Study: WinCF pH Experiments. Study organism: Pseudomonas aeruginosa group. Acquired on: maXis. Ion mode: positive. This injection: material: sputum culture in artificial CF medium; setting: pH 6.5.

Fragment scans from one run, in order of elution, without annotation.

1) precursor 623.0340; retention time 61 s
<152.0554, 121>
<246.8168, 104>
<248.9701, 112>
<291.9265, 124>
<305.0202, 136>
<315.2416, 124>
<333.9739, 124>
<351.9590, 121>
<355.2108, 109>
<358.9822, 99>
<373.9591, 102>
<376.8168, 179>
<379.0117, 107>
<393.9782, 121>
<414.9605, 136>
<415.9613, 107>
<442.9731, 112>
<445.1052, 116>
<455.9993, 109>
<456.1903, 136>
<460.3520, 150>
<476.0040, 119>
<477.9760, 162>
<479.0001, 170>
<482.4868, 107>
<487.0692, 158>
<505.1995, 99>
<533.1240, 133>
<539.8691, 155>
<540.0102, 534>
<541.0090, 233>
<558.0265, 208>
<559.0045, 213>
<569.5294, 146>
<621.0080, 150>
<623.0334, 999>

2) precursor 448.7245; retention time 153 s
<95.0521, 104>
<124.0369, 99>
<129.0688, 104>
<129.1031, 127>
<130.0666, 102>
<131.0842, 104>
<136.0298, 110>
<136.0610, 95>
<141.0664, 95>
<145.0948, 99>
<152.0566, 999>
<153.0545, 129>
<159.0729, 101>
<165.1425, 119>
<186.1272, 142>
<187.0750, 116>
<189.0939, 116>
<210.1186, 110>
<217.0908, 112>
<244.1322, 129>
<256.0485, 101>
<258.1074, 91>
<301.1546, 97>
<313.1873, 101>
<323.1039, 97>
<328.1580, 97>
<338.6764, 117>
<338.9032, 106>
<342.9773, 97>
<347.6796, 130>
<385.2092, 132>
<391.2233, 95>
<392.0353, 99>
<415.0292, 95>
<427.2299, 108>
<442.1909, 95>

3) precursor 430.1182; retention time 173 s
<59.9304, 122>
<96.9668, 156>
<110.0727, 144>
<116.0718, 221>
<127.0489, 120>
<136.0694, 134>
<155.0829, 111>
<173.0926, 209>
<182.0781, 101>
<196.1453, 103>
<201.0587, 120>
<205.0174, 434>
<207.9920, 105>
<209.0138, 109>
<216.0642, 126>
<222.8991, 103>
<223.0275, 983>
<224.0294, 215>
<229.0034, 101>
<231.0988, 120>
<241.0378, 999>
<242.0427, 170>
<249.0894, 109>
<257.1696, 101>
<259.0538, 199>
<282.0690, 152>
<286.1485, 126>
<306.1532, 109>
<309.0608, 101>
<314.0007, 109>
<355.0500, 166>
<369.0356, 109>
<369.6626, 132>
<391.1192, 118>
<392.1302, 142>
<395.4199, 109>

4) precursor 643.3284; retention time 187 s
<89.9160, 126>
<118.8808, 117>
<119.0868, 108>
<120.0127, 119>
<129.1430, 116>
<132.0973, 112>
<144.0620, 101>
<145.0538, 121>
<171.0760, 174>
<173.0565, 156>
<176.0767, 119>
<187.1062, 105>
<209.0877, 133>
<218.0785, 117>
<227.0995, 123>
<229.1533, 999>
<230.1554, 236>
<231.1646, 112>
<245.0741, 176>
<255.1373, 114>
<256.1710, 132>
<258.0972, 100>
<286.1411, 293>
<300.1303, 108>
<302.0963, 149>
<303.1027, 156>
<340.2048, 114>
<352.0775, 100>
<369.0885, 103>
<387.1861, 553>
<388.1830, 137>
<399.1470, 204>
<415.1856, 322>
<455.2272, 101>
<500.1800, 126>
<512.2309, 101>

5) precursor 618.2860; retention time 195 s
<120.9663, 891>
<129.0980, 831>
<136.0807, 614>
<158.0899, 710>
<186.0854, 614>
<189.0831, 578>
<201.1232, 710>
<203.1057, 626>
<204.1281, 734>
<211.1050, 734>
<219.1515, 746>
<228.1735, 795>
<276.1586, 590>
<286.0969, 759>
<286.1373, 554>
<312.9127, 590>
<316.1596, 602>
<348.9407, 554>
<354.9370, 578>
<361.0864, 541>
<373.9626, 782>
<377.7005, 554>
<393.9738, 759>
<396.0836, 602>
<408.9366, 614>
<415.9690, 759>
<426.0102, 541>
<427.1803, 554>
<427.2214, 746>
<456.1983, 590>
<468.9252, 530>
<469.2050, 722>
<480.2360, 710>
<510.2738, 578>
<540.0001, 999>
<602.1703, 590>

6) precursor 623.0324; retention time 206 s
<100.0820, 146>
<125.9935, 166>
<129.1027, 206>
<133.0877, 179>
<140.0702, 203>
<164.9204, 149>
<189.1240, 173>
<236.0444, 222>
<255.0761, 196>
<264.0945, 169>
<310.9996, 149>
<316.9698, 163>
<331.2224, 189>
<371.9552, 149>
<378.9962, 159>
<393.9743, 226>
<398.1954, 259>
<407.0219, 146>
<415.9937, 146>
<431.0927, 199>
<435.8603, 156>
<449.0644, 166>
<450.6919, 146>
<454.2309, 143>
<457.9909, 156>
<459.6570, 156>
<477.9982, 173>
<505.0565, 153>
<538.7704, 252>
<540.0058, 767>
<541.0845, 143>
<558.0167, 408>
<607.9602, 149>
<619.0875, 206>
<620.0573, 282>
<623.0334, 999>

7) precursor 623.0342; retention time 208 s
<127.0891, 283>
<129.0529, 283>
<147.1106, 251>
<171.0751, 214>
<176.0296, 242>
<257.1470, 205>
<258.1488, 209>
<276.1125, 269>
<289.1277, 260>
<296.8854, 260>
<311.1713, 209>
<312.9270, 274>
<338.1388, 293>
<344.1563, 400>
<351.9662, 237>
<353.9512, 269>
<364.6992, 218>
<366.1203, 223>
<374.9860, 256>
<375.9528, 209>
<413.9891, 228>
<415.7503, 242>
<415.9739, 209>
<431.9927, 205>
<448.0761, 237>
<454.8834, 265>
<458.0005, 274>
<460.8424, 209>
<475.9973, 414>
<480.9989, 279>
<520.6948, 325>
<540.0019, 781>
<540.2477, 283>
<546.7169, 237>
<559.0090, 205>
<623.0359, 999>

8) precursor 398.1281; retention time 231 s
<116.9987, 74>
<129.0688, 79>
<136.0043, 77>
<149.0239, 74>
<155.0432, 80>
<159.1264, 93>
<163.0038, 98>
<164.1096, 98>
<165.8790, 85>
<173.0820, 106>
<189.0229, 148>
<190.0229, 125>
<191.0562, 87>
<202.0914, 74>
<207.0334, 999>
<208.0358, 226>
<211.0301, 85>
<212.1144, 117>
<216.9093, 75>
<224.9007, 71>
<225.0420, 670>
<226.0509, 143>
<233.1004, 98>
<239.9973, 77>
<241.1473, 71>
<243.0495, 197>
<248.0555, 303>
<248.1020, 83>
<266.9935, 75>
<268.1074, 75>
<301.1892, 75>
<304.1009, 93>
<321.0420, 128>
<328.1544, 87>
<337.0578, 88>
<360.0526, 77>

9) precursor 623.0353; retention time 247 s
<118.0828, 189>
<126.0561, 228>
<135.0049, 146>
<223.0623, 183>
<245.9371, 128>
<265.9456, 137>
<292.1576, 143>
<298.1098, 140>
<299.0612, 180>
<319.1893, 128>
<328.9546, 213>
<343.7401, 128>
<351.9517, 137>
<387.0336, 137>
<391.9804, 128>
<392.2010, 146>
<393.9751, 122>
<409.7054, 134>
<431.1837, 131>
<449.7052, 234>
<455.9783, 125>
<456.9933, 189>
<477.9816, 134>
<491.0214, 122>
<504.2664, 174>
<505.2713, 155>
<510.3015, 128>
<527.1653, 161>
<539.4493, 119>
<540.0093, 469>
<541.0083, 125>
<558.0303, 146>
<607.9900, 152>
<621.1857, 152>
<621.3948, 125>
<623.0368, 999>

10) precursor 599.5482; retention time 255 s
<140.1436, 128>
<199.1239, 81>
<222.9136, 95>
<227.1113, 144>
<236.8602, 124>
<270.9935, 81>
<316.8987, 113>
<317.7805, 97>
<326.8735, 83>
<327.0208, 77>
<333.7229, 130>
<335.0060, 103>
<350.1002, 75>
<355.0007, 85>
<362.0272, 83>
<364.9571, 87>
<374.3069, 132>
<380.3476, 85>
<392.0784, 75>
<395.0834, 109>
<407.2180, 75>
<409.9784, 89>
<416.9263, 128>
<423.0941, 140>
<437.1931, 107>
<438.2202, 89>
<447.0233, 91>
<456.9076, 107>
<460.4128, 85>
<461.4184, 109>
<487.4285, 122>
<510.9611, 109>
<521.0574, 79>
<529.3392, 73>
<538.0320, 81>
<599.5483, 999>

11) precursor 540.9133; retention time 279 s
<152.9993, 205>
<154.0059, 77>
<182.0669, 80>
<200.9548, 252>
<202.9510, 294>
<210.0652, 312>
<211.0712, 75>
<214.9607, 75>
<232.9300, 72>
<247.1880, 77>
<274.0298, 139>
<299.1085, 77>
<300.0994, 70>
<338.2808, 71>
<352.0663, 70>
<352.9478, 966>
<353.9532, 249>
<354.9465, 999>
<355.9452, 283>
<356.1548, 83>
<357.9371, 77>
<378.0247, 83>
<379.0338, 897>
<379.0785, 71>
<379.1270, 94>
<380.0342, 194>
<381.0306, 639>
<381.0743, 105>
<382.0365, 109>
<442.9367, 75>
<444.9185, 107>
<447.9437, 89>
<457.9682, 114>
<471.2908, 87>
<538.9109, 316>
<540.9118, 460>

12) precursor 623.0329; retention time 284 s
<185.9470, 240>
<200.0897, 270>
<221.1599, 314>
<249.0950, 214>
<275.1254, 201>
<277.2098, 266>
<281.0056, 218>
<291.9395, 188>
<302.9506, 201>
<313.9893, 201>
<314.1197, 218>
<323.0998, 201>
<327.2254, 275>
<337.2104, 357>
<341.0027, 214>
<353.1862, 353>
<373.8469, 218>
<386.1571, 192>
<390.8666, 244>
<396.9659, 231>
<399.2742, 192>
<410.1752, 235>
<427.0115, 244>
<431.0629, 284>
<437.1785, 305>
<437.2109, 310>
<453.0784, 244>
<455.9729, 266>
<477.9861, 410>
<488.9476, 235>
<505.2744, 270>
<539.0693, 305>
<540.0093, 602>
<565.3708, 244>
<597.2435, 214>
<623.0317, 999>

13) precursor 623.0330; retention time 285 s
<139.1471, 427>
<164.9151, 237>
<212.0997, 283>
<247.9609, 323>
<253.0418, 387>
<268.1216, 254>
<269.9311, 254>
<274.9708, 237>
<289.9461, 393>
<296.8785, 271>
<304.9852, 260>
<336.2843, 254>
<359.1777, 335>
<359.2305, 237>
<371.0660, 231>
<373.1289, 283>
<375.2053, 283>
<393.9739, 254>
<405.1628, 352>
<409.9583, 266>
<410.9974, 266>
<437.2041, 387>
<439.0321, 248>
<446.9183, 231>
<454.0060, 260>
<458.8217, 289>
<475.9876, 364>
<477.9822, 254>
<480.1489, 335>
<481.9059, 277>
<504.2881, 237>
<520.0280, 295>
<534.1522, 260>
<540.0051, 976>
<547.0002, 289>
<623.0394, 999>

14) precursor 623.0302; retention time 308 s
<119.0890, 224>
<133.0875, 238>
<208.1090, 242>
<209.1139, 246>
<266.2790, 202>
<281.2189, 255>
<283.0185, 273>
<303.1202, 207>
<308.1068, 233>
<309.2138, 238>
<331.9560, 194>
<334.8857, 233>
<397.1561, 268>
<401.3265, 211>
<410.1794, 194>
<415.9687, 202>
<420.9498, 246>
<437.1962, 599>
<440.0235, 304>
<447.0524, 251>
<469.1315, 224>
<475.2261, 229>
<476.0585, 224>
<477.9931, 255>
<480.1572, 264>
<480.8892, 268>
<540.0006, 563>
<541.0101, 194>
<543.0736, 194>
<558.0132, 233>
<558.0687, 282>
<570.2497, 194>
<603.9223, 233>
<613.1852, 194>
<621.2150, 224>
<623.0324, 999>

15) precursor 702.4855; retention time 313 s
<99.0287, 74>
<123.1138, 74>
<133.0875, 126>
<136.8958, 90>
<149.0261, 68>
<164.9150, 85>
<180.0582, 96>
<184.0733, 458>
<184.1192, 92>
<185.0752, 81>
<186.0717, 126>
<223.0618, 111>
<261.0630, 115>
<271.1766, 115>
<287.2781, 92>
<288.2391, 68>
<288.2894, 999>
<288.3369, 66>
<289.3044, 118>
<289.3369, 92>
<291.2538, 81>
<303.1859, 120>
<313.3346, 70>
<316.3255, 76>
<341.2928, 65>
<384.8770, 94>
<390.9296, 70>
<435.7724, 68>
<437.1969, 79>
<455.0311, 81>
<459.2088, 96>
<459.7202, 94>
<488.2974, 89>
<515.2562, 96>
<555.2079, 89>
<560.9368, 98>

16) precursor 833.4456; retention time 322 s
<136.0322, 91>
<167.1384, 81>
<173.0778, 91>
<181.9975, 87>
<184.0747, 279>
<184.1653, 87>
<186.0735, 95>
<187.0549, 136>
<208.1381, 85>
<273.1447, 89>
<281.2094, 83>
<288.2869, 107>
<300.9099, 103>
<415.2197, 80>
<419.2382, 128>
<420.2471, 83>
<421.4279, 97>
<437.1957, 999>
<437.2641, 97>
<438.1956, 580>
<439.1447, 111>
<439.2028, 99>
<440.9589, 147>
<506.2858, 81>
<551.1430, 87>
<559.0092, 111>
<635.0406, 118>
<661.3659, 114>
<690.6510, 97>
<691.6457, 81>
<695.1841, 99>
<723.0040, 111>
<795.2106, 87>
<799.4146, 101>
<831.7076, 93>
<831.8167, 81>

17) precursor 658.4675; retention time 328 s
<126.0624, 52>
<151.0054, 46>
<176.0953, 43>
<182.9719, 67>
<223.8700, 51>
<228.2124, 58>
<242.1450, 55>
<244.2643, 999>
<245.2644, 170>
<246.2951, 46>
<246.8601, 57>
<258.1133, 43>
<281.2622, 59>
<296.0909, 50>
<311.2725, 43>
<330.9070, 44>
<358.6501, 46>
<360.0217, 56>
<361.2297, 44>
<369.9522, 45>
<373.1554, 44>
<408.1206, 50>
<410.1753, 47>
<424.9478, 47>
<437.1977, 135>
<438.2008, 74>
<444.9198, 44>
<464.2147, 46>
<467.2218, 50>
<471.1313, 52>
<507.0052, 47>
<530.0112, 57>
<563.1422, 53>
<599.2564, 53>
<611.2817, 44>
<614.7465, 50>

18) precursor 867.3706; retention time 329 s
<140.0699, 111>
<146.9826, 122>
<170.2153, 128>
<182.0883, 98>
<217.0728, 124>
<239.0923, 70>
<240.9184, 79>
<244.2621, 98>
<245.2915, 94>
<337.2761, 66>
<378.8870, 96>
<388.2144, 96>
<423.1957, 89>
<437.1945, 179>
<453.0825, 145>
<453.1673, 999>
<453.2772, 121>
<454.1240, 87>
<454.1702, 141>
<454.2638, 113>
<455.1694, 140>
<456.8965, 121>
<480.3486, 81>
<486.8882, 70>
<526.9037, 75>
<558.3267, 74>
<568.2338, 79>
<569.1202, 90>
<627.0099, 92>
<666.8455, 81>
<669.3477, 100>
<675.2491, 136>
<678.1862, 77>
<685.0052, 83>
<700.2546, 70>
<800.2166, 79>

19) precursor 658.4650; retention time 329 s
<133.0645, 80>
<220.2119, 95>
<224.1288, 68>
<237.1323, 85>
<242.2408, 83>
<242.2798, 75>
<243.1171, 123>
<244.2629, 999>
<245.2706, 144>
<246.1328, 61>
<285.9957, 98>
<288.2794, 63>
<311.1707, 106>
<327.0600, 73>
<337.1009, 60>
<341.2780, 91>
<364.8921, 83>
<366.0435, 95>
<377.1401, 75>
<379.9905, 60>
<415.2471, 68>
<437.1876, 330>
<437.9326, 85>
<438.1960, 90>
<439.1898, 85>
<459.2384, 68>
<462.0542, 81>
<481.1855, 95>
<483.2502, 73>
<498.2614, 61>
<543.3467, 83>
<544.2367, 75>
<564.4541, 66>
<566.1650, 61>
<600.9459, 60>
<622.4092, 103>

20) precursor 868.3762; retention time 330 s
<122.0552, 62>
<244.2684, 87>
<306.8658, 53>
<307.8485, 72>
<322.0180, 64>
<339.2763, 65>
<358.1270, 53>
<409.1774, 68>
<429.9410, 103>
<438.1823, 99>
<439.1898, 75>
<450.0876, 57>
<453.1037, 67>
<453.1678, 999>
<453.2197, 148>
<453.8614, 75>
<454.1709, 230>
<454.2988, 57>
<455.1657, 162>
<456.1908, 60>
<457.5192, 69>
<464.8529, 69>
<486.2920, 83>
<486.7436, 67>
<513.8447, 60>
<516.0098, 61>
<542.3233, 130>
<569.0682, 57>
<577.3203, 69>
<593.9689, 67>
<618.9329, 57>
<627.0448, 96>
<680.3104, 79>
<723.9756, 57>
<724.9975, 62>
<728.8777, 71>

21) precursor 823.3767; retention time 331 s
<119.0854, 81>
<135.0786, 74>
<184.0776, 86>
<186.0719, 64>
<204.0799, 81>
<279.3190, 79>
<281.1292, 71>
<282.8516, 71>
<288.3170, 58>
<301.0510, 59>
<323.2717, 52>
<327.9957, 52>
<331.8989, 54>
<332.2974, 62>
<339.2873, 58>
<349.0187, 72>
<359.2305, 74>
<378.3654, 75>
<381.7212, 72>
<409.1256, 103>
<409.1981, 58>
<409.2577, 54>
<412.1426, 74>
<416.2285, 72>
<417.2187, 76>
<420.7993, 75>
<437.1931, 999>
<438.2002, 314>
<439.1904, 75>
<456.2918, 55>
<534.0970, 72>
<545.1328, 72>
<611.9656, 54>
<670.2180, 67>
<718.2862, 55>
<814.1386, 85>

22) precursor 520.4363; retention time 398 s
<104.1040, 51>
<124.0883, 56>
<126.1026, 49>
<127.0373, 55>
<128.1330, 63>
<133.9832, 78>
<146.1644, 52>
<149.0200, 59>
<155.0750, 61>
<161.1434, 57>
<184.0726, 315>
<184.0975, 97>
<223.0943, 51>
<239.0861, 47>
<242.2847, 999>
<243.2888, 387>
<267.1651, 53>
<268.0008, 48>
<283.3060, 49>
<293.2246, 60>
<298.2393, 48>
<301.1388, 62>
<302.9919, 53>
<305.2174, 57>
<307.2279, 54>
<308.9690, 48>
<314.2217, 94>
<327.1858, 63>
<338.3063, 50>
<339.2868, 53>
<341.1971, 52>
<364.1634, 58>
<383.3380, 67>
<479.1165, 49>
<482.7695, 78>
<497.2147, 49>

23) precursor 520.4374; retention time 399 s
<104.1063, 188>
<125.0026, 74>
<140.0820, 63>
<149.0265, 63>
<149.1259, 84>
<177.0439, 84>
<177.0703, 72>
<180.8917, 68>
<184.0732, 473>
<192.1844, 74>
<195.0248, 74>
<205.0923, 84>
<207.9919, 71>
<222.1221, 67>
<222.8841, 68>
<242.2847, 999>
<243.2867, 96>
<245.0587, 71>
<245.2516, 84>
<258.1075, 138>
<279.1930, 76>
<289.0028, 80>
<290.9865, 70>
<291.2815, 64>
<301.1452, 76>
<317.2176, 114>
<339.2884, 76>
<346.2357, 64>
<367.0301, 63>
<371.2081, 84>
<409.0617, 63>
<409.1421, 63>
<471.3221, 75>
<495.2366, 66>
<517.3550, 75>
<517.4072, 89>

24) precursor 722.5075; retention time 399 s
<131.0690, 204>
<133.0857, 660>
<134.0884, 126>
<163.1561, 135>
<177.1126, 126>
<184.0732, 999>
<209.1171, 126>
<219.1400, 127>
<221.1414, 339>
<237.1971, 158>
<247.2037, 188>
<253.1393, 177>
<264.2754, 122>
<273.2245, 213>
<275.2282, 126>
<277.1409, 114>
<290.2139, 127>
<291.2308, 247>
<292.2338, 108>
<297.1665, 107>
<304.8640, 112>
<336.2591, 133>
<341.3065, 107>
<342.2048, 131>
<343.2315, 116>
<343.2573, 107>
<352.4215, 105>
<364.2857, 124>
<385.1781, 107>
<437.1727, 114>
<444.7446, 124>
<542.4957, 188>
<577.5100, 126>
<578.5253, 346>
<579.5372, 276>
<705.4861, 196>

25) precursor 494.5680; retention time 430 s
<110.0588, 138>
<125.0002, 175>
<133.0844, 313>
<134.0685, 120>
<134.0892, 146>
<135.0052, 198>
<135.0970, 214>
<147.0430, 136>
<154.0545, 110>
<157.0817, 133>
<167.0406, 156>
<180.9529, 123>
<183.1092, 123>
<184.0734, 128>
<209.1743, 128>
<215.0627, 143>
<225.0674, 120>
<232.1814, 162>
<240.0340, 133>
<242.2781, 138>
<251.0378, 120>
<257.2423, 256>
<267.1296, 136>
<270.3099, 115>
<276.0759, 117>
<276.1750, 141>
<281.2790, 162>
<283.1720, 154>
<308.9588, 156>
<314.9518, 146>
<317.0968, 136>
<339.2213, 175>
<343.1978, 123>
<474.4337, 151>
<477.8125, 143>
<494.5674, 999>

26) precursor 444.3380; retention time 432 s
<95.0869, 153>
<100.0739, 124>
<116.0695, 137>
<117.0717, 119>
<121.0669, 203>
<121.1008, 151>
<128.0814, 130>
<129.1387, 119>
<135.0023, 127>
<140.0395, 122>
<149.0262, 148>
<159.0209, 137>
<160.0604, 153>
<164.9304, 211>
<172.9573, 148>
<174.1488, 130>
<199.9774, 159>
<223.1391, 127>
<231.0863, 148>
<253.1176, 130>
<268.1118, 180>
<293.2148, 119>
<304.1040, 119>
<335.2025, 140>
<343.2347, 153>
<355.2104, 153>
<357.9430, 124>
<358.7897, 130>
<359.2718, 185>
<367.3495, 172>
<368.3713, 145>
<385.2478, 159>
<418.3155, 161>
<426.3302, 169>
<441.0084, 127>
<444.3383, 999>

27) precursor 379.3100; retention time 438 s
<103.0566, 130>
<109.1037, 103>
<121.0647, 71>
<123.0455, 88>
<131.0840, 86>
<142.9857, 60>
<149.0212, 103>
<155.0528, 77>
<158.0748, 70>
<159.1237, 97>
<167.1099, 68>
<177.1070, 56>
<184.0751, 98>
<198.0425, 67>
<238.1406, 56>
<240.0555, 82>
<248.9571, 73>
<258.9220, 74>
<264.2668, 88>
<265.2809, 67>
<275.2706, 73>
<284.8809, 60>
<292.2997, 63>
<293.2418, 65>
<302.0898, 51>
<309.0880, 74>
<320.1980, 80>
<323.3536, 47>
<331.2109, 74>
<335.2714, 80>
<337.1957, 82>
<338.2115, 51>
<343.2213, 68>
<343.2493, 57>
<359.3508, 85>
<379.3083, 999>

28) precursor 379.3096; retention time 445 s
<121.0644, 120>
<124.0970, 118>
<125.0043, 91>
<134.9973, 50>
<137.1304, 118>
<149.1301, 132>
<170.0076, 72>
<171.1135, 95>
<182.0826, 213>
<184.0745, 178>
<198.8344, 136>
<210.1092, 97>
<219.1803, 128>
<236.0556, 97>
<247.1501, 95>
<264.2661, 56>
<280.8118, 105>
<282.1124, 114>
<290.1991, 85>
<292.2854, 64>
<309.0943, 62>
<313.1439, 105>
<317.2447, 101>
<319.1630, 147>
<319.1914, 60>
<336.1703, 124>
<337.2060, 128>
<343.2337, 85>
<355.1794, 93>
<355.2132, 66>
<365.6627, 141>
<379.3088, 999>

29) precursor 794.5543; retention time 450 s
<66.0702, 85>
<140.0695, 135>
<146.9774, 149>
<162.9546, 84>
<164.0070, 82>
<184.0736, 999>
<185.0750, 167>
<185.1044, 80>
<186.0779, 88>
<195.0017, 80>
<204.0791, 82>
<262.9122, 85>
<270.3155, 159>
<285.2425, 93>
<311.3242, 82>
<328.2033, 82>
<353.2637, 95>
<354.2769, 112>
<399.1857, 82>
<494.5930, 106>
<499.0043, 98>
<507.3932, 98>
<510.5727, 101>
<512.1774, 85>
<535.4348, 130>
<537.4931, 80>
<578.5229, 80>
<612.4747, 82>
<617.5214, 84>
<636.5230, 170>
<653.5509, 95>
<735.4376, 82>
<760.5828, 87>
<774.5576, 85>
<781.5716, 96>
<784.5698, 87>

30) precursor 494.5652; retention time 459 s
<112.1139, 56>
<117.0887, 57>
<121.1017, 42>
<130.1229, 53>
<133.0873, 40>
<140.0663, 45>
<159.0808, 45>
<164.0888, 38>
<173.0930, 48>
<179.0778, 40>
<184.0704, 51>
<199.1151, 42>
<213.0586, 46>
<216.0664, 61>
<217.0815, 44>
<242.2855, 38>
<245.0828, 65>
<246.2013, 45>
<256.2610, 55>
<297.1588, 47>
<308.2286, 40>
<322.3508, 41>
<323.3496, 47>
<335.2965, 44>
<338.2220, 39>
<345.1924, 44>
<351.2572, 42>
<385.0794, 42>
<397.2309, 43>
<437.2670, 42>
<452.3970, 42>
<456.9067, 40>
<476.3920, 39>
<487.7919, 40>
<492.4698, 49>
<494.5647, 999>

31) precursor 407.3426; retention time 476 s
<123.0830, 99>
<124.9958, 99>
<129.0596, 81>
<141.0906, 59>
<143.0309, 73>
<152.1288, 97>
<158.1148, 56>
<161.0679, 67>
<169.0945, 83>
<182.0831, 67>
<183.1280, 80>
<184.0742, 345>
<184.1166, 73>
<185.0780, 110>
<186.0827, 89>
<187.1444, 120>
<206.1666, 73>
<235.1196, 75>
<238.1468, 81>
<259.2357, 72>
<264.2673, 364>
<272.8192, 91>
<273.2166, 104>
<294.3118, 93>
<320.2977, 48>
<332.1995, 73>
<339.2287, 101>
<339.3495, 69>
<341.2196, 65>
<343.1795, 51>
<350.3754, 56>
<374.3086, 73>
<388.3676, 72>
<403.8354, 56>
<405.3788, 128>
<407.3415, 999>

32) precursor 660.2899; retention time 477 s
<111.1186, 141>
<135.1131, 156>
<184.0712, 168>
<187.0872, 192>
<204.0939, 183>
<223.0915, 141>
<240.1910, 150>
<264.2697, 564>
<265.2744, 141>
<271.1537, 132>
<280.2564, 192>
<301.1388, 129>
<333.0912, 153>
<336.2549, 135>
<351.1869, 168>
<371.3415, 207>
<372.2921, 219>
<377.2910, 231>
<384.2846, 135>
<502.4907, 297>
<518.3201, 129>
<520.5059, 660>
<522.5146, 159>
<523.4692, 159>
<537.3817, 147>
<546.2236, 213>
<563.4868, 213>
<583.2582, 249>
<617.5641, 132>
<619.8979, 174>
<624.6234, 150>
<637.3035, 150>
<639.2995, 141>
<640.3112, 135>
<643.2208, 219>
<660.2920, 999>

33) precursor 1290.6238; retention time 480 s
<147.1075, 93>
<184.0731, 115>
<273.1136, 77>
<369.2821, 77>
<371.1984, 72>
<372.2868, 77>
<601.7142, 86>
<608.5403, 65>
<636.1697, 101>
<637.3007, 999>
<637.3967, 84>
<637.4388, 66>
<638.3145, 391>
<639.3160, 124>
<641.6111, 68>
<654.3282, 480>
<654.8047, 65>
<655.3284, 180>
<655.4712, 87>
<656.3406, 117>
<659.3224, 79>
<672.5121, 68>
<677.2888, 73>
<741.5792, 70>
<756.5593, 80>
<758.6000, 119>
<759.5938, 80>
<760.5885, 100>
<760.6317, 171>
<762.6264, 80>
<808.7275, 93>
<831.6689, 82>
<855.6928, 66>
<1039.1963, 107>
<1102.1040, 79>
<1206.1675, 82>

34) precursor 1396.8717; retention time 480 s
<184.0691, 135>
<512.3796, 88>
<539.3906, 63>
<676.2495, 50>
<692.2171, 75>
<741.5521, 68>
<752.1287, 63>
<752.2159, 68>
<756.5445, 182>
<757.5656, 61>
<757.7651, 56>
<758.5653, 465>
<759.5764, 233>
<759.6396, 67>
<759.6979, 53>
<760.0760, 60>
<760.5806, 999>
<760.6954, 53>
<761.5871, 489>
<761.6741, 50>
<762.5873, 156>
<762.5967, 67>
<763.6006, 67>
<764.4019, 73>
<765.5056, 57>
<782.5748, 53>
<784.5582, 77>
<894.7913, 52>
<1269.7222, 74>
<1278.5061, 57>
<1280.5111, 56>
<1297.5248, 53>
<1310.9561, 70>
<1314.8309, 78>
<1321.4993, 74>
<1323.7258, 61>

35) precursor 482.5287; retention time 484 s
<91.0637, 229>
<105.0700, 122>
<109.1077, 117>
<124.0329, 120>
<125.0688, 138>
<127.0749, 117>
<137.0910, 107>
<144.0428, 117>
<163.1809, 155>
<183.0712, 199>
<199.0467, 500>
<200.0707, 133>
<227.2551, 130>
<230.2465, 117>
<235.2411, 120>
<237.2208, 168>
<252.0714, 133>
<254.2835, 224>
<256.2598, 117>
<282.3179, 166>
<286.3048, 127>
<295.3146, 125>
<337.9624, 138>
<339.2646, 163>
<344.7493, 135>
<351.7527, 125>
<369.4548, 120>
<379.0104, 107>
<400.0089, 107>
<421.3367, 153>
<426.7111, 148>
<460.0477, 166>
<465.3479, 265>
<465.5253, 138>
<480.5158, 999>
<482.5282, 609>

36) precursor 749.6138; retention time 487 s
<184.0727, 999>
<185.0744, 103>
<247.2428, 47>
<308.2935, 40>
<605.5475, 168>
<606.5520, 79>
<607.5587, 45>
<749.6169, 41>

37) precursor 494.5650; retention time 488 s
<141.1420, 11>
<142.1641, 12>
<147.0666, 11>
<155.0153, 15>
<184.0771, 18>
<210.1148, 11>
<242.2310, 12>
<242.2812, 11>
<243.2877, 18>
<245.1758, 11>
<256.2542, 14>
<270.3170, 14>
<271.1268, 13>
<272.2899, 12>
<283.2619, 14>
<287.1426, 10>
<303.3167, 14>
<313.1332, 14>
<315.2685, 17>
<317.2304, 14>
<323.3635, 14>
<339.2202, 14>
<341.2699, 12>
<357.2427, 16>
<357.3968, 13>
<366.3585, 12>
<374.1843, 15>
<478.3239, 12>
<483.3278, 16>
<492.4294, 18>
<492.5211, 16>
<494.5654, 999>

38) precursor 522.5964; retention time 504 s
<93.0584, 93>
<124.0880, 59>
<130.0818, 93>
<135.1196, 80>
<164.1445, 63>
<178.1105, 61>
<181.0780, 59>
<184.0748, 135>
<194.1144, 105>
<209.1506, 72>
<211.1129, 107>
<267.8342, 82>
<270.3155, 102>
<271.3100, 72>
<279.2282, 63>
<282.3091, 85>
<284.2932, 73>
<284.3167, 97>
<289.1649, 84>
<318.3287, 65>
<323.1775, 93>
<339.2933, 63>
<347.7522, 80>
<352.3601, 88>
<401.3810, 69>
<403.3308, 60>
<421.2300, 65>
<448.3843, 60>
<477.3200, 69>
<478.4063, 61>
<479.6811, 72>
<506.5611, 82>
<519.2828, 103>
<520.3890, 59>
<520.5945, 107>
<522.5930, 999>

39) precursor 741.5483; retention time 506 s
<107.0846, 108>
<109.0974, 83>
<121.1062, 82>
<125.1268, 75>
<146.9780, 222>
<159.1236, 80>
<162.1113, 79>
<165.1345, 76>
<184.0738, 581>
<206.1407, 78>
<208.1147, 75>
<214.0871, 80>
<245.1235, 115>
<245.2293, 103>
<263.2314, 76>
<265.2484, 76>
<308.3440, 80>
<341.3051, 90>
<361.3278, 97>
<363.2688, 92>
<363.2953, 89>
<459.3237, 83>
<599.4983, 129>
<601.5204, 190>
<603.5358, 999>
<603.6353, 179>
<604.5339, 155>
<605.5543, 112>
<607.4346, 96>
<618.2951, 96>
<642.5551, 78>
<653.5358, 103>
<680.5031, 111>
<682.4828, 276>
<683.4740, 103>
<684.4778, 86>

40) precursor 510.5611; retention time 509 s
<98.9850, 37>
<140.0697, 31>
<184.0730, 52>
<214.2556, 37>
<215.0885, 31>
<224.0690, 34>
<227.1263, 38>
<234.9180, 33>
<235.1920, 41>
<240.2583, 38>
<254.2816, 164>
<255.2871, 71>
<258.2763, 142>
<260.2827, 31>
<268.3008, 41>
<268.3252, 34>
<273.9294, 47>
<282.3158, 122>
<283.3133, 46>
<286.3099, 44>
<287.3064, 30>
<299.8718, 33>
<319.2058, 31>
<331.2321, 27>
<339.3048, 27>
<405.3179, 27>
<411.8350, 28>
<421.3489, 38>
<449.3873, 31>
<450.5004, 42>
<463.1653, 34>
<485.2880, 31>
<492.5526, 80>
<493.5573, 79>
<508.5821, 161>
<510.5602, 999>
